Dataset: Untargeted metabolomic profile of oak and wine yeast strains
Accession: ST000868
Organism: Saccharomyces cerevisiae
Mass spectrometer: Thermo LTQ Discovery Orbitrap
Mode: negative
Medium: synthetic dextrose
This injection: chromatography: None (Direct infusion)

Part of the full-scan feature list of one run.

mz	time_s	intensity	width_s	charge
72.907	2	8.5e4	4	-
656.481	3	2.4e5	4	-
196.399	3	2.6e4	5	-
59.050	4	1.7e5	3	-
57.035	4	1.3e5	4	-
163.994	4	9.6e4	3	-
163.975	4	7.2e4	6	-
96.960	4	9.8e5	2	-
655.608	4	4.2e5	3	-
655.547	4	2.5e5	3	-
326.563	4	1.9e5	3	-
163.899	4	8.6e4	2	-
163.921	4	6.9e4	4	-
655.936	5	2.2e5	4	-
163.911	5	8.3e4	2	-
163.924	5	7.6e4	2	-
677.497	5	1.1e5	4	-
655.489	5	1.1e5	4	-
479.067	5	5.0e4	6	-
571.289	5	4.7e4	3	-
655.810	6	4.5e5	5	-
655.711	6	2.1e5	3	-
314.864	6	1.3e5	5	-
306.076	6	7.0e4	5	-
775.463	6	5.7e4	5	-
163.940	6	5.5e4	4	-
387.229	6	4.3e4	3	-
656.179	6	6.3e5	2	-
326.619	6	5.2e4	4	-
434.927	6	2.4e4	2	-
96.960	7	1.0e7	3	-
326.589	7	1.8e5	3	-
98.965	7	7.9e4	8	-
656.198	7	3.7e5	3	-
253.217	7	1.1e5	9	-
655.581	7	6.9e4	6	-
98.956	8	5.5e5	7	-
655.776	8	2.5e5	3	-
163.978	8	8.8e4	2	-
311.168	8	7.3e4	7	-
336.859	8	2.5e4	3	-
227.202	8	1.8e6	8	1
89.025	8	5.0e5	14	-
330.850	8	3.3e5	6	-
119.035	8	2.1e5	13	-
164.041	8	1.0e5	5	-
87.009	8	9.4e4	14	-
332.847	8	7.0e4	6	-
325.184	8	6.5e4	10	-
271.228	8	6.3e4	9	-
292.895	8	5.7e4	4	-
428.818	8	5.1e4	3	-
299.259	8	4.2e4	9	-
88.041	8	2.3e4	5	-
656.074	9	3.8e5	1	-
91.040	9	1.3e5	9	-
466.773	9	1.1e5	5	-
134.916	9	8.0e4	5	-
164.089	9	7.6e4	6	-
72.901	9	7.2e4	9	-
72.901	9	6.8e4	14	-
81.953	9	6.1e4	7	-
265.148	9	4.4e4	10	-
450.797	9	4.0e4	4	-
72.926	9	3.9e4	6	-
287.223	9	2.4e4	5	-
96.960	9	1.2e7	2	-
79.958	9	1.3e6	7	-
352.833	9	1.5e5	8	-
234.878	9	1.4e5	7	-
370.804	9	9.5e4	8	-
326.600	9	7.1e4	2	-
488.755	9	5.8e4	8	-
215.033	9	5.7e4	12	-
72.932	9	5.4e4	3	-
282.251	9	5.3e4	3	-
218.905	9	5.1e4	7	-
232.883	10	2.6e6	8	-
194.928	10	2.2e6	6	-
216.909	10	5.0e5	8	-
368.807	10	4.9e5	7	-
59.014	10	2.3e5	12	-
196.923	10	1.9e5	6	-
281.248	10	1.5e5	8	-
143.035	10	1.4e5	15	-
256.236	10	1.1e5	9	-
97.960	10	8.1e4	7	-
164.158	10	6.9e4	3	-
164.093	10	6.6e4	6	-
486.224	10	4.2e4	8	-
314.877	10	4.1e4	4	-
195.927	10	3.7e4	4	-
297.153	10	3.3e4	5	-
656.470	10	3.7e5	2	-
326.575	10	1.7e5	6	-
164.148	10	9.8e4	1	-
164.122	10	9.3e4	3	-
656.744	10	6.7e4	5	-
164.106	10	6.6e4	8	-
72.937	10	6.1e4	8	-
72.945	10	5.9e4	2	-
72.948	10	5.8e4	7	-
72.950	10	5.7e4	4	-
164.153	10	5.6e4	3	-
164.130	10	5.5e4	7	-
241.217	10	4.1e4	6	-
130.088	10	4.1e4	12	-
116.072	10	3.3e4	14	-
72.974	10	2.9e4	2	-
656.436	11	2.7e5	5	-
326.564	11	2.1e5	4	-
504.729	11	1.4e5	5	-
164.142	11	7.3e4	3	-
72.940	11	5.7e4	7	-
72.935	11	5.6e4	8	-
700.152	11	4.3e4	9	-
149.046	11	3.1e4	5	-
72.972	11	2.9e4	3	-
72.910	11	6.7e4	7	-
326.593	11	6.7e4	4	-
72.921	11	6.2e4	11	-
72.923	11	4.3e4	12	-
72.938	11	3.7e4	3	-
299.005	11	3.6e4	8	-
194.937	12	7.0e5	6	-
656.321	12	2.7e5	4	-
656.271	12	2.7e5	3	-
495.042	12	2.6e5	11	-
314.979	12	2.6e5	11	-
450.902	12	1.6e5	8	-
164.044	12	1.2e5	2	-
234.883	12	1.0e5	9	-
164.029	12	1.0e5	3	-
216.919	12	7.1e4	8	-
326.554	12	6.3e4	5	-
195.685	12	5.8e4	13	-
180.060	12	5.3e4	13	-
72.920	12	4.3e4	17	-
506.727	12	3.4e4	4	-
655.835	12	2.7e5	5	-
655.730	12	1.2e5	4	-
254.958	12	1.0e5	9	-
164.072	12	9.4e4	6	-
164.100	12	7.8e4	8	-
406.763	12	5.2e4	5	-
655.750	12	1.5e5	3	-
164.007	12	1.1e5	2	-
164.032	12	1.0e5	5	-
163.983	12	5.4e4	5	-
655.557	12	4.9e4	2	-
272.056	12	4.1e4	3	-
87.310	12	3.1e4	6	-
656.608	13	1.6e5	4	-
164.067	13	1.1e5	5	-
164.036	13	7.9e4	6	-
164.076	13	7.9e4	11	-
434.928	13	4.6e4	7	-
224.957	13	3.9e4	6	-
196.932	13	3.5e4	7	-
196.397	13	2.7e4	4	-
179.056	13	6.3e5	15	-
277.023	13	6.0e5	5	-
96.970	13	5.6e5	11	-
656.172	13	4.1e5	5	-
656.453	13	3.9e5	4	-
656.231	13	3.9e5	5	-
146.046	13	3.0e5	11	-
145.062	13	2.5e5	14	-
71.014	13	2.2e5	18	-
134.916	13	1.8e5	10	-
78.959	13	1.5e5	9	-
224.948	13	1.4e5	12	-
206.937	13	1.2e5	10	-
168.991	13	9.3e4	11	-
164.125	13	8.1e4	6	-
232.902	13	7.9e4	8	-
217.012	13	7.7e4	11	-
164.117	13	7.2e4	6	-
72.910	13	6.8e4	5	-
164.120	13	6.8e4	5	-
72.918	13	6.2e4	13	-
72.916	13	6.1e4	7	-
164.110	13	6.1e4	6	-
72.931	13	5.3e4	8	-
308.795	13	5.2e4	6	-
72.954	13	3.8e4	6	-
72.941	13	3.7e4	5	-
326.533	13	3.3e4	5	-
81.645	13	3.1e4	5	-
93.035	13	2.7e4	8	-
277.033	14	5.8e5	5	-
232.893	14	3.4e5	8	-
270.839	14	1.1e5	8	-
102.056	14	7.5e4	11	-
174.089	14	7.1e4	14	-
325.125	14	6.8e4	6	-
132.030	14	5.5e4	5	-
72.934	14	5.2e4	11	-
775.464	14	4.1e4	4	-
259.022	14	3.9e4	8	-
163.912	14	2.4e4	3	-
81.641	14	2.3e4	4	-
656.340	14	2.6e5	8	3
164.054	14	9.2e4	5	-
164.047	14	7.4e4	6	-
72.913	14	7.1e4	12	-
131.035	14	5.6e4	14	-
164.113	14	5.3e4	3	-
486.207	14	3.2e4	5	-
359.119	15	3.5e5	6	-
656.361	15	3.4e5	5	-
656.516	15	3.3e5	2	-
326.572	15	2.0e5	6	-
656.721	15	1.8e5	3	-
156.991	15	1.3e5	9	-
164.085	15	9.9e4	10	-
164.145	15	9.7e4	3	-
72.943	15	6.5e4	3	-
72.946	15	5.3e4	8	-
72.952	15	4.9e4	7	-
254.865	15	4.4e4	9	-
72.993	15	2.3e4	5	-
656.422	15	2.8e5	5	-
656.820	15	2.5e5	3	-
164.157	15	9.5e4	4	-
72.966	15	6.4e4	3	-
72.961	15	3.8e4	3	-
419.498	15	3.2e4	2	-
326.596	16	1.7e5	3	-
244.893	16	4.8e4	9	-
184.002	16	4.6e4	13	-
196.401	16	3.3e4	5	-
656.064	16	3.7e5	5	2
656.116	16	2.9e5	4	-
352.935	16	8.8e4	11	-
314.988	16	8.7e4	6	-
397.075	16	7.9e4	8	-
131.083	16	7.0e4	15	-
73.030	16	5.6e4	14	-
326.551	16	4.5e4	2	-
170.970	16	3.2e4	7	-
367.105	17	4.4e5	7	1
194.947	17	1.0e5	9	-
164.018	17	1.0e5	6	-
72.894	17	7.9e4	6	-
270.849	17	4.7e4	9	-
247.063	17	3.6e4	3	-
158.970	17	9.6e4	10	-
163.977	17	8.4e4	12	-
164.039	17	8.3e4	3	-
72.875	17	6.5e4	2	-
163.924	17	4.9e4	5	-
72.839	17	2.0e4	3	-
655.761	18	4.7e5	4	-
163.938	18	1.0e5	4	-
81.650	18	2.8e4	3	-
655.620	18	3.1e5	3	3
655.705	18	2.4e5	4	-
655.548	18	2.3e5	4	-
655.569	18	2.1e5	2	-
655.301	18	1.5e5	4	-
163.916	18	7.5e4	3	-
72.843	18	6.3e4	3	-
261.001	18	5.6e4	5	-
163.942	18	5.6e4	6	-
72.847	18	5.5e4	12	-
190.882	18	5.2e4	10	-
163.932	18	5.1e4	3	-
450.912	18	4.6e4	2	-
254.968	18	4.5e4	9	-
163.885	18	4.1e4	2	-
419.470	18	2.8e4	4	-
655.881	19	5.4e5	2	-
366.109	19	8.6e4	6	-
72.871	19	8.5e4	12	-
272.828	19	6.3e4	13	-
154.916	19	5.8e4	14	-
97.030	19	3.9e4	12	-
126.981	19	3.4e4	4	-
656.300	19	1.2e5	2	-
72.878	19	8.7e4	7	-
486.206	19	4.8e4	3	-
234.872	19	4.1e4	4	-
326.589	20	2.2e5	7	-
656.387	20	1.8e5	3	-
164.060	20	8.7e4	8	-
164.025	20	7.1e4	4	-
164.068	20	6.1e4	5	-
94.981	20	2.9e4	4	-
655.983	20	4.0e5	3	-
656.092	20	3.5e5	4	-
656.242	20	2.2e5	5	-
656.400	20	1.1e5	3	-
656.655	20	6.4e4	3	-
72.884	20	6.1e4	5	-
72.935	20	3.1e4	4	-
655.940	21	3.7e5	2	3
198.905	21	1.5e5	10	-
163.972	21	1.1e5	11	-
116.960	21	9.3e4	10	-
238.859	21	7.8e4	11	-
196.962	21	4.8e4	13	-
180.988	21	4.8e4	13	-
656.495	21	4.6e4	5	-
190.892	21	4.5e4	5	-
655.634	21	5.4e5	2	-
655.691	21	5.0e5	6	-
655.726	21	3.2e5	2	-
655.434	21	2.6e5	5	-
163.917	21	1.5e5	3	-
163.933	21	1.0e5	4	-
72.858	21	1.0e5	5	-
72.853	21	6.2e4	2	-
655.160	21	5.7e4	4	-
655.667	22	3.6e5	4	3
115.017	22	1.3e5	10	-
160.949	22	1.1e5	7	-
72.851	22	8.5e4	2	-
655.356	22	7.0e4	8	-
72.880	22	7.0e4	12	-
272.837	22	6.9e4	8	-
72.852	22	6.4e4	7	-
337.205	22	3.5e4	8	-
419.492	22	3.3e4	6	-
236.861	22	2.7e5	11	-
157.064	22	1.7e5	14	-
159.007	22	1.7e5	13	-
656.110	22	1.6e5	4	-
163.982	22	1.0e5	6	-
163.994	22	9.1e4	8	-
320.843	22	4.5e4	8	-
655.393	23	3.6e5	5	-
655.418	23	2.6e5	1	-
220.887	23	1.3e5	12	-
163.828	23	8.3e4	4	-
163.891	23	6.7e4	9	-
163.882	23	6.3e4	4	-
163.878	23	6.1e4	5	-
72.844	23	6.1e4	8	-
679.507	23	5.9e4	9	-
163.853	23	5.2e4	5	-
72.815	23	4.3e4	6	-
72.812	23	4.1e4	4	-
72.831	23	3.8e4	5	-
570.973	23	3.1e4	5	-
656.012	23	4.7e5	2	-
656.073	23	1.8e5	2	-
336.817	23	7.7e4	10	-
72.876	23	7.0e4	6	-
72.888	23	5.9e4	4	-
292.827	23	3.8e4	5	-
656.169	24	4.2e5	2	-
164.021	24	9.0e4	5	-
163.990	24	8.6e4	16	-
655.861	24	4.8e5	4	-
163.907	24	9.0e4	5	-
163.943	24	8.9e4	5	-
72.866	24	7.7e4	5	-
163.887	24	5.3e4	4	-
163.871	24	5.2e4	6	-
72.817	24	2.9e4	4	-
655.323	25	1.2e5	4	-
72.856	25	6.4e4	12	-
72.876	25	5.5e4	9	-
72.860	25	5.2e4	16	-
326.595	25	1.6e5	3	-
163.950	25	9.2e4	4	-
655.170	25	7.4e4	4	-
163.894	25	6.0e4	3	-
72.837	25	5.3e4	5	-
72.828	25	3.8e4	5	-
72.824	25	3.4e4	5	-
114.028	25	2.6e4	5	-
655.455	26	2.2e5	3	-
163.923	26	1.0e5	4	-
163.967	26	9.8e4	13	-
163.951	26	8.2e4	11	-
72.868	26	7.3e4	5	-
254.066	26	2.2e4	4	-
163.962	26	7.7e4	10	-
72.872	26	7.2e4	12	-
655.872	26	3.4e5	4	-
655.906	26	3.4e5	7	-
655.737	26	3.3e5	9	-
655.835	26	3.2e5	4	-
655.978	26	2.4e5	3	-
326.577	26	1.9e5	9	-
163.958	26	7.6e4	10	-
72.866	26	7.4e4	7	-
72.881	26	6.1e4	14	-
81.643	26	2.7e4	5	-
655.955	27	2.8e5	2	-
326.583	27	2.0e5	14	-
164.034	27	1.1e5	4	-
72.897	27	8.3e4	8	-
72.863	27	6.2e4	5	-
59.050	27	1.9e5	12	-
656.448	27	1.9e5	6	-
656.506	27	1.6e5	2	-
656.609	27	1.3e5	3	-
